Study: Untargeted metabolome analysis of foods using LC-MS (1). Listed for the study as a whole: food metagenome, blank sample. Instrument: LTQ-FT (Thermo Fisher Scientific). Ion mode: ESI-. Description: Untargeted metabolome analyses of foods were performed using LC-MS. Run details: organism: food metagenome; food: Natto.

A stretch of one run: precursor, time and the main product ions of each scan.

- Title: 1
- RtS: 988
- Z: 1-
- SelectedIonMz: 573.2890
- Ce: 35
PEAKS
(511.2963 4) | (555.2947 100)

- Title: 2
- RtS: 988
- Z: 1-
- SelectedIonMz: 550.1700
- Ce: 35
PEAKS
(207.1070 5) | (259.0786 8) | (277.2506 4) | (293.2432 5) | (322.3224 5) | (346.0701 7) | (364.2817 7) | (383.3203 7) | (398.2013 6) | (434.1583 7) |
(443.0192 5) | (445.3141 6) | (451.2491 5) | (466.3351 6) | (487.9879 14) | (503.0511 72) | (504.1429 100) | (505.3508 19) | (506.2234 25) | (507.1783 5) |
(531.3834 74) | (532.3243 62)

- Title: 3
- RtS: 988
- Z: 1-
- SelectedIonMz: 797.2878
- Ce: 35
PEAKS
(293.1675 10) | (367.4198 5) | (368.0709 5) | (421.3511 5) | (451.0806 6) | (463.7218 4) | (581.6285 6) | (610.6205 30) | (623.3289 4) | (634.2642 12) |
(666.6495 5) | (681.5974 22) | (699.4697 26) | (709.3942 9) | (752.2584 8) | (753.3970 13) | (761.4564 11) | (765.6009 8) | (767.7108 12) | (778.4539 95) |
(779.4726 100) | (780.1705 15)

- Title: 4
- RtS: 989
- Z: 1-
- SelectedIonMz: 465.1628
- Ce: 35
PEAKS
(421.2328 14) | (447.1920 100)

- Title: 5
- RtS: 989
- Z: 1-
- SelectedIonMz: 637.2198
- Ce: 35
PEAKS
(322.9849 5) | (341.0112 53) | (383.2352 46) | (412.7628 18) | (442.9746 42) | (485.0288 12) | (503.0889 56) | (507.3223 4) | (516.3616 5) | (539.3031 8) |
(575.3257 7) | (592.4974 10) | (593.4182 8) | (601.1923 6) | (602.4703 9) | (618.3316 36) | (619.3548 100) | (620.2795 4)

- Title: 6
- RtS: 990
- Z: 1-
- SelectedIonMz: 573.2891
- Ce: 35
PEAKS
(511.3704 5) | (555.3174 100)

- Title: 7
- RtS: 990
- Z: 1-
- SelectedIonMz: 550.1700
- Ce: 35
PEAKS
(256.1723 7) | (259.2123 11) | (275.1422 8) | (293.1628 11) | (346.2590 8) | (403.0591 7) | (404.1788 11) | (421.4564 7) | (435.4785 6) | (445.0162 6) |
(452.1461 17) | (463.1994 7) | (488.0999 20) | (503.1297 62) | (504.1695 92) | (505.3406 29) | (506.3691 34) | (519.4846 14) | (520.5013 7) | (531.2944 100) |
(532.2895 99) | (540.7291 9)

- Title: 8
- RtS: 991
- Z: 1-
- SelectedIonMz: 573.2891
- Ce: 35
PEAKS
(555.3300 100) | (556.3201 43)

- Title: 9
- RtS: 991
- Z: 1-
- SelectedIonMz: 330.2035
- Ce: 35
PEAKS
(127.9577 5) | (201.0817 14) | (229.1945 6) | (286.1930 100) | (312.1300 8)

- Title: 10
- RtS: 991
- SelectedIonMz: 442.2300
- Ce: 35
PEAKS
(355.3627 11) | (398.3421 4) | (412.2794 100) | (424.3152 5)

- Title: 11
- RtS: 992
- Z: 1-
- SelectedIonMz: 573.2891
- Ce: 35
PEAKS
(511.3495 5) | (555.3140 100)

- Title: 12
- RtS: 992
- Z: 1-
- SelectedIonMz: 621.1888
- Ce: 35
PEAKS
(341.0025 51) | (383.2706 44) | (412.9496 25) | (442.9225 56) | (473.1765 5) | (485.1705 11) | (503.0451 100) | (522.2988 8) | (540.4100 10) | (555.4433 9) |
(576.3987 6) | (577.3600 8) | (585.4089 6) | (586.3751 7) | (590.0942 4) | (602.4071 36) | (603.3149 91)
